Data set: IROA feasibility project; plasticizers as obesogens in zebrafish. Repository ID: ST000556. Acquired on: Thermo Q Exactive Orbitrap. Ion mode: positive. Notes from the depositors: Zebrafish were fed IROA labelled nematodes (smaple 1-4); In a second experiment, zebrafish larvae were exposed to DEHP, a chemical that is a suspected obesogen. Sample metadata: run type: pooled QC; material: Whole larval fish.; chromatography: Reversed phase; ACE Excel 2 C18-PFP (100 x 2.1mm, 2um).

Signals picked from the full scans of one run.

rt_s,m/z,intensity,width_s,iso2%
561,139.076,1.6e6,2,-
562,215.127,4.2e6,2,1
562,191.128,3.6e6,3,3
562,171.149,1.4e6,2,-
562,213.109,3.1e6,3,-
562,101.060,1.5e6,4,-
563,110.020,1.6e6,130,-
563,167.012,1.5e6,88,-
564,90.526,1.4e7,88,-
564,81.521,3.0e6,12,-
566,155.106,2.4e6,2,-
566,109.101,2.1e6,2,-
570,81.521,2.9e6,5,-
573,157.122,1.1e7,2,1
573,139.111,6.9e6,2,-
577,81.521,3.0e6,5,-
578,155.106,1.6e6,2,-
579,81.521,3.0e6,7,-
581,111.039,4.4e6,5,-
581,143.070,4.0e6,2,-
581,247.154,6.5e7,3,2
581,264.180,9.7e6,2,2
581,266.127,3.2e6,3,-
581,125.060,2.0e6,2,-
581,269.135,3.0e7,4,2
581,83.060,6.4e6,4,-
581,172.572,5.9e6,4,-
582,184.080,5.1e6,4,-
582,163.567,3.4e6,4,-
582,229.143,5.7e7,3,1
583,171.101,2.1e6,2,1
583,99.531,5.8e6,42,-
584,286.201,4.0e6,3,2
585,81.521,2.9e6,2,-
587,83.060,4.5e6,2,-
587,229.143,3.2e7,2,1
587,247.154,1.8e7,2,2
587,269.135,1.5e7,2,2
587,184.081,3.2e6,2,-
587,172.572,2.9e6,2,-
